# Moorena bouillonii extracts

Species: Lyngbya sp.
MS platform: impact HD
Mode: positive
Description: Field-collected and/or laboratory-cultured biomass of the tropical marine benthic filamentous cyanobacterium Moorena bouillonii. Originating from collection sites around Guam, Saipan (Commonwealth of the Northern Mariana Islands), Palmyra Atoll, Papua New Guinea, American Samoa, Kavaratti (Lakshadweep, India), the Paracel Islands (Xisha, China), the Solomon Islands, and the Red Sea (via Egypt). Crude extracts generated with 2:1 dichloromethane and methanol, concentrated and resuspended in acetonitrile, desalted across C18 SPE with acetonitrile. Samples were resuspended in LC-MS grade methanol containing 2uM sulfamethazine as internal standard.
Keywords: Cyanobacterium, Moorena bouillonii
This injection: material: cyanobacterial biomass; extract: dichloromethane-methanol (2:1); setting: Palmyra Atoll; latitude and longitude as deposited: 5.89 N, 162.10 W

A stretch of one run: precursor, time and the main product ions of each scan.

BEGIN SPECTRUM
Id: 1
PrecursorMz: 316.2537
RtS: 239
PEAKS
- 103.0262(408)
- 105.0418(9999)
- 106.0451(869)
- 122.0706(1160)
- 148.0526(716)
- 190.1042(407)
- 316.2531(1766)
END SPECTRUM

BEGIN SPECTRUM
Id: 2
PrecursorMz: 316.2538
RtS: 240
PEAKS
- 103.0257(417)
- 105.0417(9999)
- 106.0453(940)
- 122.0706(1161)
- 148.0532(704)
- 316.2535(1391)
END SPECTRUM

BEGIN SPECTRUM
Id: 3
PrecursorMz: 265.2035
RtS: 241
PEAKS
- 67.0202(1378)
- 79.0213(1947)
- 81.0381(2319)
- 91.0247(2807)
- 93.0402(6987)
- 95.0567(3818)
- 105.0416(1540)
- 107.0579(9999)
- 109.0732(1374)
- 119.0587(1664)
- 121.0751(4160)
- 131.0615(3088)
- 135.0550(2636)
- 135.0927(2805)
- 145.0776(2639)
- 147.0937(1368)
- 149.0722(2240)
- 149.1095(1737)
- 159.0961(1306)
- 173.1121(1061)
- 205.1774(2442)
- 229.1775(1313)
END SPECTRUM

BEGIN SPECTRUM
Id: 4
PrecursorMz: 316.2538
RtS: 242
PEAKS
- 105.0418(9999)
- 106.0454(843)
- 122.0709(1020)
- 148.0531(687)
- 316.2538(1212)
END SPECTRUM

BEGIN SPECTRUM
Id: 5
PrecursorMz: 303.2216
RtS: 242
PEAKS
- 79.0224(2832)
- 81.0378(2785)
- 91.0245(3108)
- 93.0403(3798)
- 95.0558(4470)
- 105.0418(9999)
- 107.0576(5224)
- 109.0744(1932)
- 119.0593(6620)
- 121.0750(4880)
- 131.0612(2690)
- 133.0768(7065)
- 135.0936(3718)
- 145.0780(3408)
- 147.0945(5634)
- 149.1090(1897)
- 159.0958(2807)
- 161.1112(4191)
- 173.1140(1949)
- 175.1275(4174)
- 189.1446(2024)
- 303.2216(4672)
END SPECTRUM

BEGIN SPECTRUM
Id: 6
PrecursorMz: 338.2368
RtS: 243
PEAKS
- 93.0403(503)
- 105.0411(702)
- 109.0731(784)
- 119.0581(555)
- 129.0474(621)
- 133.0755(606)
- 135.0549(643)
- 137.0345(1279)
- 161.1109(584)
- 256.2498(2041)
- 336.1827(510)
- 338.2360(9999)
END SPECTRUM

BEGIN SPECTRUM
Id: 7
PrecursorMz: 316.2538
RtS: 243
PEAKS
- 105.0419(9999)
- 106.0454(853)
- 122.0708(1225)
- 148.0532(720)
- 316.2532(1418)
END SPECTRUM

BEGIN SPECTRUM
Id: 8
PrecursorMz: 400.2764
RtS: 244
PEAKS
- 206.0970(75)
- 398.2604(58)
- 400.2765(9999)
END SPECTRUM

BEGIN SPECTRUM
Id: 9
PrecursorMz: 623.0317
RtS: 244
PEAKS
- 289.9318(529)
- 331.9453(902)
- 347.1876(638)
- 351.9525(698)
- 393.9642(1788)
- 413.9707(1275)
- 415.9668(1151)
- 452.2167(708)
- 455.9837(1637)
- 457.9788(554)
- 475.9902(1649)
- 477.2244(1185)
- 477.9857(3002)
- 492.2475(436)
- 521.2162(642)
- 535.2319(458)
- 536.2396(1129)
- 540.0037(8134)
- 541.0067(910)
- 558.0153(2605)
- 608.2621(1877)
- 623.0311(9999)
END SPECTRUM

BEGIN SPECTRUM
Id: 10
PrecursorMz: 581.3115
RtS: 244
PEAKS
- 317.1682(177)
- 335.1801(158)
- 407.2141(66)
- 421.2329(498)
- 422.2378(212)
- 476.2164(184)
- 477.2192(87)
- 479.2403(138)
- 493.2572(175)
- 494.2640(591)
- 495.2694(223)
- 507.2721(142)
- 508.2763(67)
- 521.2516(70)
- 549.2479(1658)
- 550.2505(720)
- 551.2536(129)
- 552.2704(102)
- 553.2802(782)
- 554.2861(343)
- 581.3110(9999)
END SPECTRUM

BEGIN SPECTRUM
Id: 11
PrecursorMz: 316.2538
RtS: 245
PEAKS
- 103.0259(415)
- 105.0418(9999)
- 106.0456(789)
- 122.0706(1107)
- 148.0531(693)
- 316.2533(1213)
END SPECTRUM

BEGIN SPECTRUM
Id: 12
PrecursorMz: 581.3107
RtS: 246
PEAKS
- 421.2336(397)
- 422.2400(204)
- 476.2166(347)
- 477.2202(120)
- 479.2394(155)
- 493.2550(229)
- 494.2643(738)
- 495.2686(259)
- 507.2752(174)
- 549.2483(2622)
- 550.2510(1224)
- 551.2538(246)
- 552.2731(129)
- 553.2792(775)
- 554.2811(288)
- 581.3113(9999)
END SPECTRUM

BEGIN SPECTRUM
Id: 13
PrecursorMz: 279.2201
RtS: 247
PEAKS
- 67.0203(3230)
- 79.0222(2069)
- 81.0382(8622)
- 88.0816(1479)
- 93.0402(2131)
- 95.0560(9999)
- 105.0423(958)
- 107.0575(2462)
- 109.0735(4926)
- 119.0597(1084)
- 121.0746(1933)
- 123.0910(2129)
- 131.0612(1108)
- 135.0926(1492)
- 137.1090(1117)
- 145.0780(876)
- 156.1165(2146)
- 159.0952(884)
- 170.1339(1706)
- 177.1450(886)
- 184.1504(1304)
- 198.1670(997)
END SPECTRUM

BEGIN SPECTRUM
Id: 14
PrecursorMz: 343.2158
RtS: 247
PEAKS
- 79.0221(632)
- 93.0396(417)
- 105.0416(1131)
- 109.0732(651)
- 119.0596(436)
- 131.0667(442)
- 143.0628(663)
- 173.1158(600)
- 177.1088(417)
- 301.1847(442)
- 304.2498(796)
- 341.1583(430)
- 343.2175(9999)
END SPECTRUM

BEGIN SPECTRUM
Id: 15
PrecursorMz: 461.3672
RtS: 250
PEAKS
- 149.0220(368)
- 167.0337(260)
- 207.0139(514)
- 223.0474(1749)
- 224.0509(311)
- 225.0273(2401)
- 226.0286(433)
- 227.0265(166)
- 266.9836(187)
- 281.0403(790)
- 282.0396(258)
- 283.0182(315)
- 284.9995(337)
- 286.0015(116)
- 297.0757(161)
- 299.0508(2812)
- 300.0515(726)
- 301.0479(311)
- 355.0637(260)
- 459.3034(117)
- 461.3676(9999)
END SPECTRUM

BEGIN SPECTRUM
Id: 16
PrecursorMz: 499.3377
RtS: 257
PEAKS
- 329.1631(9628)
- 330.1677(1660)
- 499.3362(9999)
END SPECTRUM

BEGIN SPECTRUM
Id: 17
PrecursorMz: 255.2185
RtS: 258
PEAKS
- 69.0367(3803)
- 79.0213(5375)
- 81.0383(4658)
- 83.0180(1781)
- 83.0544(8832)
- 88.0446(6069)
- 91.0235(1816)
- 93.0399(9613)
- 95.0558(9174)
- 97.0352(5493)
- 97.0715(5063)
- 102.0627(5800)
- 107.0576(9999)
- 109.0716(3444)
- 111.0531(3354)
- 116.0800(2068)
- 121.0745(8803)
- 135.0927(4792)
- 149.1098(6059)
- 153.1075(1726)
- 163.1250(2248)
- 177.1448(1583)
END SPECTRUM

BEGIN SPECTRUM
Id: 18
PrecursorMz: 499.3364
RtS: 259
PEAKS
- 105.0412(553)
- 143.0633(410)
- 169.0311(324)
- 181.0765(338)
- 182.9884(319)
- 195.0773(434)
- 197.0604(472)
- 329.1633(6650)
- 330.1693(1664)
- 454.2972(334)
- 496.3973(357)
- 497.3157(467)
- 497.3530(738)
- 499.3362(9999)
END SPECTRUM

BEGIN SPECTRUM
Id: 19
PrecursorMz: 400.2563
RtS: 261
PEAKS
- 95.0567(282)
- 100.0825(220)
- 119.0575(363)
- 121.0381(1661)
- 121.0746(266)
- 131.0616(446)
- 134.0779(207)
- 135.0921(207)
- 157.0806(661)
- 161.0783(301)
- 163.0908(215)
- 168.0739(202)
- 169.0662(215)
- 173.0762(333)
- 175.0905(220)
- 205.1748(210)
- 223.1340(218)
- 311.2850(594)
- 329.1926(247)
- 363.2969(210)
- 398.2878(207)
- 400.2585(9999)
END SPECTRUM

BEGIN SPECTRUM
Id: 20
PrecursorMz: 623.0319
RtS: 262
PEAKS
- 269.9236(365)
- 289.9325(585)
- 331.9452(1083)
- 351.9516(654)
- 353.9477(370)
- 393.9642(1767)
- 395.9611(389)
- 413.9707(1249)
- 415.9679(1240)
- 455.9839(1640)
- 457.9784(591)
- 475.9912(1735)
- 477.9858(3281)
- 540.0045(8423)
- 541.0070(859)
- 547.2319(777)
- 552.2724(730)
- 558.0154(2830)
- 565.2803(598)
- 593.2755(527)
- 621.2712(3633)
- 623.0313(9999)
END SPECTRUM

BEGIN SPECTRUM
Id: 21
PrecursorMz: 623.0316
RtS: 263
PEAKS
- 289.9327(460)
- 331.9448(793)
- 351.9517(646)
- 393.9642(1718)
- 413.9712(1126)
- 415.9679(1012)
- 455.9829(1408)
- 457.9787(467)
- 475.9909(1810)
- 477.9857(2859)
- 540.0041(7926)
- 541.0070(855)
- 547.2321(653)
- 558.0154(2406)
- 621.2703(2364)
- 623.0318(9999)
END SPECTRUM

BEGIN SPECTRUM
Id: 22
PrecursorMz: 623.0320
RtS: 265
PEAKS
- 289.9312(457)
- 331.9449(896)
- 351.9515(657)
- 393.9648(1837)
- 413.9708(1039)
- 415.9673(1043)
- 455.9824(1581)
- 457.9783(443)
- 475.9904(1853)
- 477.9858(2901)
- 538.2562(878)
- 540.0043(7988)
- 541.0052(975)
- 547.2314(546)
- 558.0153(2569)
- 565.2422(652)
- 621.2725(513)
- 623.0316(9999)
END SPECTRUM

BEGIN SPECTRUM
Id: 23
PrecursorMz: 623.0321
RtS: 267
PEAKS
- 331.9451(1049)
- 393.9640(1674)
- 413.9708(1182)
- 415.9683(1077)
- 455.9826(1699)
- 466.2319(1006)
- 475.9897(1699)
- 477.9860(3154)
- 493.2576(852)
- 521.2522(1355)
- 538.2557(4152)
- 539.2574(1076)
- 540.0040(8029)
- 541.0080(836)
- 547.2330(825)
- 558.0149(2518)
- 565.2436(3073)
- 566.2492(1574)
- 581.2754(959)
- 607.2550(1018)
- 608.2621(875)
- 623.0319(9999)
END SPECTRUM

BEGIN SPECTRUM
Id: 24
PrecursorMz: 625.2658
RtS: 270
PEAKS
- 345.2317(547)
- 477.9855(609)
- 538.2554(635)
- 540.0043(1468)
- 558.0148(467)
- 565.2438(442)
- 622.0283(9999)
- 623.0314(2783)
- 625.2656(1025)
END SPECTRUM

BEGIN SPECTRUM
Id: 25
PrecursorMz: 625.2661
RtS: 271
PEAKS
- 477.9855(549)
- 538.2562(970)
- 540.0038(1412)
- 558.0153(438)
- 565.2437(657)
- 566.2485(401)
- 622.0288(9999)
- 623.0319(2783)
- 625.2656(1704)
END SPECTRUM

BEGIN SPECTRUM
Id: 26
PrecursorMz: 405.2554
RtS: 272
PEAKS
- 95.0540(885)
- 105.0414(812)
- 129.0471(463)
- 135.0580(489)
- 144.0576(4077)
- 147.0930(563)
- 148.1020(503)
- 157.0797(523)
- 161.1117(483)
- 337.1952(1315)
- 338.1991(476)
- 345.2267(590)
- 350.2129(489)
- 403.2757(758)
- 403.3644(630)
- 405.2533(9999)
END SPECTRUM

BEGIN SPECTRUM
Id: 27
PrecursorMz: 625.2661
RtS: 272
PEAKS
- 475.9893(422)
- 477.9855(622)
- 538.2552(817)
- 540.0047(1515)
- 558.0157(465)
- 565.2432(586)
- 622.0285(9999)
- 623.0313(2668)
- 625.2651(1185)
END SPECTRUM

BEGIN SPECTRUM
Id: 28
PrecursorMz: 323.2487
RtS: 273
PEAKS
- 79.0227(1754)
- 81.0385(2409)
- 91.0235(1992)
- 93.0398(4284)
- 95.0191(1332)
- 95.0563(2851)
- 105.0421(2016)
- 107.0585(3066)
- 109.0733(1317)
- 119.0591(2060)
- 121.0746(1200)
- 123.0906(1627)
- 133.0778(1361)
- 135.0932(2298)
- 145.0781(2463)
- 147.0925(1642)
- 151.0896(9999)
- 157.0800(1254)
- 161.1108(2352)
- 163.0908(3327)
- 179.1234(3606)
- 277.2048(2012)
END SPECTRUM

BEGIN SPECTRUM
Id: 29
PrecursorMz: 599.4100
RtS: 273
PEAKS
- 107.0574(1620)
- 109.0736(4126)
- 119.0597(2322)
- 121.0762(1594)
- 133.0754(1391)
- 135.0567(1681)
- 143.0629(1878)
- 145.0780(1970)
- 147.0581(2790)
- 147.0950(1428)
- 157.0787(2851)
- 159.0948(1614)
- 165.0707(1490)
- 171.0984(1570)
- 173.1132(1539)
- 181.0812(1428)
- 187.1293(1385)
- 209.1155(2162)
- 319.1857(3357)
- 337.1953(9999)
- 338.2004(2727)
- 355.2069(1626)
END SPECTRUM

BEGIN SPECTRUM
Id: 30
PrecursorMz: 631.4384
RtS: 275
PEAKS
- 313.2646(489)
- 511.2461(467)
- 533.2531(237)
- 537.2241(5605)
- 538.2302(2142)
- 539.2312(338)
- 555.2366(2114)
- 556.2395(703)
- 571.2279(236)
- 572.2347(288)
- 575.2672(275)
- 581.2170(1878)
- 582.2191(890)
- 587.2637(1313)
- 588.2675(475)
- 613.2434(819)
- 614.2446(549)
- 629.4039(409)
- 629.4818(237)
- 631.4376(9999)
END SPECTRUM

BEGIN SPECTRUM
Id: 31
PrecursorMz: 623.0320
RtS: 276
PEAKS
- 393.9648(460)
- 415.9674(352)
- 455.9844(429)
- 475.9908(585)
- 477.9865(1176)
- 531.2380(725)
- 540.0048(4019)
- 541.0071(459)
- 551.2614(362)
- 558.0160(1098)
- 559.2338(518)
- 605.2756(1644)
- 606.2802(610)
- 623.0316(9999)
END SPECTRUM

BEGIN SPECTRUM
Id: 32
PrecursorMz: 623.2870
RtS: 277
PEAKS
- 331.9446(900)
- 351.9521(772)
- 393.9644(1935)
- 413.9716(1344)
- 415.9674(1043)
- 455.9836(1633)
- 475.9901(2070)
- 477.9864(3510)
- 503.2415(754)
- 531.2373(2167)
- 532.2402(852)
- 540.0040(9999)
- 541.0066(1134)
- 549.2466(792)
- 550.2555(1407)
- 551.2629(1482)
- 558.0156(3318)
- 559.2324(1778)
- 560.2355(756)
- 605.2759(2866)
- 606.2783(1303)
- 623.2863(9973)
END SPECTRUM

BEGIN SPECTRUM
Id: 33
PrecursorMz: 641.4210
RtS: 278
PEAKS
- 109.0733(8217)
- 119.0587(1514)
- 121.0748(1527)
- 133.0768(1629)
- 135.0566(1546)
- 143.0629(1726)
- 145.0782(1620)
- 147.0583(2773)
- 149.0737(3244)
- 157.0807(1736)
- 173.0762(1352)
- 173.1121(1522)
- 197.1168(2109)
- 199.1303(2313)
- 215.1256(1726)
- 247.1343(1357)
- 552.2681(1334)
- 565.2430(2289)
- 566.2883(1664)
- 579.2948(1509)
- 638.3058(1706)
- 639.3169(9999)
END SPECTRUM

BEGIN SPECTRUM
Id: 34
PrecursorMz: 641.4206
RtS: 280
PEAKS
- 109.0738(9999)
- 119.0589(3523)
- 121.0746(2091)
- 133.0749(2798)
- 135.0576(3833)
- 143.0615(2051)
- 147.0574(2966)
- 149.0734(5331)
- 157.0787(4062)
- 159.0590(3300)
- 171.0972(1930)
- 179.0860(2031)
- 183.0969(2575)
- 197.1146(2724)
- 199.1303(2656)
- 215.1253(3108)
- 249.1451(1916)
- 411.2633(2912)
- 538.2551(3706)
- 565.2432(4633)
- 566.2473(2917)
- 639.2859(9272)
END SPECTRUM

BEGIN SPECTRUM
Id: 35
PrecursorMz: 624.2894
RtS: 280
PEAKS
- 477.9856(451)
- 540.0043(1232)
- 622.0287(9999)
END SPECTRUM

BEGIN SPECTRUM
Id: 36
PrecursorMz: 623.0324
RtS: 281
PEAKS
- 393.9639(346)
- 415.9681(350)
- 455.9839(437)
- 475.9919(511)
- 477.9855(1336)
- 531.2374(776)
- 540.0048(3768)
- 541.0075(406)
- 550.2572(409)
- 551.2621(356)
- 558.0150(1110)
- 559.2338(537)
- 605.2769(1453)
- 606.2787(662)
- 623.0322(9999)
END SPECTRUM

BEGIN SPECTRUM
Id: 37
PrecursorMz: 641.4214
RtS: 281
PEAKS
- 109.0744(1963)
- 135.0556(736)
- 147.0575(810)
- 451.2097(1083)
- 465.2245(984)
- 466.2309(1022)
- 492.2114(907)
- 493.2576(1307)
- 503.2421(1184)
- 521.2559(1907)
- 522.2578(995)
- 537.2465(1207)
- 538.2558(6865)
- 539.2598(2854)
- 550.2506(752)
- 565.2441(5214)
- 566.2484(2240)
- 567.2551(821)
- 595.2912(1288)
- 621.2705(1247)
- 622.2768(1103)
- 639.2814(9999)
END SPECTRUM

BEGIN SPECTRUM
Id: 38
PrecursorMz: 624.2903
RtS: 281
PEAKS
- 477.9857(412)
- 540.0044(1094)
- 622.0287(9999)
END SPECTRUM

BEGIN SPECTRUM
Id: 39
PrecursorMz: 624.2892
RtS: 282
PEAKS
- 477.9865(462)
- 540.0045(1212)
- 622.0289(9999)
END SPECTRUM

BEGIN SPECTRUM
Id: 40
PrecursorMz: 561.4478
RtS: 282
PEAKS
- 95.0591(68)
- 105.0416(110)
- 119.0601(63)
- 143.0587(62)
- 145.0781(59)
- 149.0735(60)
- 151.0883(95)
- 157.0788(58)
- 175.1318(78)
- 185.1145(62)
- 209.1136(89)
- 237.1011(61)
- 279.1800(112)
- 475.2012(96)
- 490.2238(103)
- 504.2440(62)
- 507.2712(66)
- 535.2734(291)
- 559.1351(57)
- 559.3452(88)
- 559.4059(135)
- 561.4475(9999)
END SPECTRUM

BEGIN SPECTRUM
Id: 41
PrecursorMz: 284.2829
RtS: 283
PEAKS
- 79.0213(797)
- 93.0409(1135)
- 95.0559(1481)
- 102.0623(987)
- 105.0423(2221)
- 107.0587(1318)
- 119.0599(2102)
- 121.0743(889)
- 133.0779(2115)
- 134.0802(691)
- 145.0779(1065)
- 146.0506(1178)
- 147.0935(1911)
- 159.0964(768)
- 161.0762(1171)
- 161.1095(846)
- 175.1279(1185)
- 183.0960(698)
- 228.2172(7748)
- 229.2217(1551)
- 282.2654(1889)
- 284.2821(9999)
END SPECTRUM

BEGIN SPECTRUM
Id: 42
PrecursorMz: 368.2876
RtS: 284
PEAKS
- 79.0223(701)
- 81.0375(1216)
- 93.0404(912)
- 95.0570(1377)
- 105.0418(9999)
- 106.0452(1191)
- 107.0580(1542)
- 109.0727(812)
- 121.0749(1182)
- 122.0707(2103)
- 135.0927(1507)
- 145.0786(695)
- 148.0532(2125)
- 149.0731(1039)
- 173.1126(589)
- 190.1050(971)
- 205.1770(2240)
- 218.1354(745)
- 219.1930(704)
- 229.1790(748)
- 247.1908(1703)
- 368.2839(726)
END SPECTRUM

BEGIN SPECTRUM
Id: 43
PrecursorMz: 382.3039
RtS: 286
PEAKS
- 81.0377(543)
- 95.0561(1110)
- 105.0418(9999)
- 106.0457(740)
- 107.0580(418)
- 109.0737(608)
- 122.0709(1860)
- 148.0534(516)
END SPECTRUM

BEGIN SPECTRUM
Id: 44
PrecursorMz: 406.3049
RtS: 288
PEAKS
- 79.0217(767)
- 81.0375(433)
- 91.0243(1150)
- 93.0403(567)
- 95.0560(654)
- 105.0420(9999)
- 106.0459(1210)
- 107.0574(571)
- 119.0599(1161)
- 122.0717(992)
- 131.0615(887)
- 133.0779(850)
- 145.0797(700)
- 147.0948(491)
- 148.0528(519)
- 159.0949(541)
- 175.1280(448)
END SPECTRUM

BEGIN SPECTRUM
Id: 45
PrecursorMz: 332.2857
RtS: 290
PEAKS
- 105.0419(9999)
- 106.0453(1020)
- 122.0704(1448)
- 228.2166(514)
- 332.2868(1820)
END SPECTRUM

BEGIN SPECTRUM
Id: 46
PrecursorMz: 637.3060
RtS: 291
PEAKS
- 147.0944(611)
- 239.0327(431)
- 337.0150(2815)
- 393.0804(3347)
- 394.0839(682)
- 469.1143(689)
- 525.1785(3801)
- 526.1819(1155)
- 552.2732(1820)
- 553.2773(539)
- 581.2423(9999)
- 582.2457(3342)
- 583.2487(684)
- 637.3048(3010)
END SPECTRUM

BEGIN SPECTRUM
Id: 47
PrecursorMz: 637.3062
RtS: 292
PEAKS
- 147.0947(629)
- 239.0325(460)
- 337.0158(3235)
- 393.0805(3523)
- 394.0835(671)
- 469.1147(886)
- 525.1789(4065)
- 526.1821(1232)
- 552.2717(1883)
- 553.2748(553)
- 581.2423(9999)
- 582.2456(3376)
- 583.2477(668)
- 637.3052(2832)
END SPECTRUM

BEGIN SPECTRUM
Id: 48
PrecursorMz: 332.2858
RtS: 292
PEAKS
- 93.0405(644)
- 95.0563(687)
- 105.0420(9999)
- 106.0461(888)
- 107.0579(475)
- 121.0752(490)
- 122.0708(1161)
- 205.1791(439)
- 228.2175(471)
- 332.2857(1648)
END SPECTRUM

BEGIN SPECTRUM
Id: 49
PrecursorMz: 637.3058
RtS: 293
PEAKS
- 147.0943(674)
- 239.0322(423)
- 337.0153(2771)
- 393.0800(3415)
- 394.0848(614)
- 469.1136(812)
- 525.1783(3950)
- 526.1823(1060)
- 552.2723(973)
- 561.2234(605)
- 581.2423(9999)
- 582.2453(3398)
- 583.2493(636)
- 637.3056(3122)
END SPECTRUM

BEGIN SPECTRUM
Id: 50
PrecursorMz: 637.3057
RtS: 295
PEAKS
- 147.0944(757)
- 239.0322(560)
- 337.0153(3540)
- 338.0188(413)
- 339.2775(651)
- 393.0794(4045)
- 394.0821(748)
- 469.1134(1005)
- 525.1780(4216)
- 526.1809(1041)
- 581.2419(9999)
- 582.2463(3589)
- 583.2475(778)
- 637.3042(3252)
END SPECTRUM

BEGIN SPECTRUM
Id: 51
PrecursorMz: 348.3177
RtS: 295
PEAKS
- 67.0200(2239)
- 79.0226(2121)
- 81.0380(5580)
- 88.0813(5219)
- 93.0399(3437)
- 95.0562(9999)
- 96.0595(1813)
- 105.0419(1708)
- 107.0582(3388)
- 109.0738(6508)
- 121.0747(2673)
- 123.0909(2174)
- 131.0617(1889)
- 133.0770(1656)
- 135.0929(1997)
- 142.1001(2267)
- 156.1168(5302)
- 170.1335(4533)
- 184.1514(3408)
- 198.1674(2561)
- 212.1832(2062)
- 348.3174(1599)
END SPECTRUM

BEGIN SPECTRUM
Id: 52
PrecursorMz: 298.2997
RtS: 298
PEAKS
- 88.0451(440)
- 102.0627(477)
- 228.2169(7695)
- 229.2205(1078)
- 257.2341(583)
- 298.2996(9999)
END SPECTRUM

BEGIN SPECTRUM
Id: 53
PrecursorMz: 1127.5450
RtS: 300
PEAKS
- 535.2689(9999)
- 536.2720(3811)
- 537.2752(756)
- 593.2756(5063)
- 594.2791(1998)
- 595.2817(435)
END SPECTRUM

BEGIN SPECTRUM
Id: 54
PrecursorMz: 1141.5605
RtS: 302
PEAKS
- 535.2688(9999)
- 536.2719(3713)
- 537.2761(732)
- 607.2917(8007)
- 608.2946(3286)
- 609.2977(776)
END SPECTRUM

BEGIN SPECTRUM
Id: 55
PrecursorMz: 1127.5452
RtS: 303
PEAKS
- 535.2687(9999)
- 536.2718(3776)
- 537.2748(788)
- 593.2756(5253)
- 594.2784(2152)
- 595.2822(453)
END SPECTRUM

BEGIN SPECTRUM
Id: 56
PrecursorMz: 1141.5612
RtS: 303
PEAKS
- 535.2689(9999)
- 536.2722(3676)
- 537.2759(740)
- 607.2915(7934)
- 608.2946(3222)
- 609.2969(708)
END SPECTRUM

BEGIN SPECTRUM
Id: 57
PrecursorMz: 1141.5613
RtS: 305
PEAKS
- 535.2690(9999)
- 536.2720(3742)
- 537.2757(701)
- 607.2917(7402)
- 608.2944(3195)
- 609.2985(712)
END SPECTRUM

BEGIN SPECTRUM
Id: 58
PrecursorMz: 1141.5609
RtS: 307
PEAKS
- 535.2686(9999)
- 536.2717(3647)
- 537.2749(774)
- 607.2916(7778)
- 608.2945(3166)
- 609.2977(729)
END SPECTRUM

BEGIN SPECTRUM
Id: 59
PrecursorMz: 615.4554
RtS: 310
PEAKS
- 105.0420(626)
- 119.0611(421)
- 145.0772(532)
- 171.0964(566)
- 279.1805(3306)
- 341.1988(506)
- 357.2004(630)
- 359.2114(9999)
- 360.2144(2851)
- 539.2366(429)
- 550.2578(844)
- 579.2312(494)
- 613.4042(1677)
END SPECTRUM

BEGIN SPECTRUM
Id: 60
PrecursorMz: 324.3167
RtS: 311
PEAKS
- 71.0522(675)
- 88.0814(1500)
- 95.0557(434)
- 97.0357(352)
- 97.0727(472)
- 100.0468(460)
- 107.0572(349)
- 111.0531(329)
- 111.0906(310)
- 114.0645(734)
- 135.0938(302)
- 142.0990(745)
- 149.1107(486)
- 156.1166(1835)
- 170.1333(1875)
- 184.1505(1618)
- 198.1664(1029)
- 212.1834(450)
- 226.1993(397)
- 240.2172(301)
- 254.2343(765)
- 324.3165(9999)
END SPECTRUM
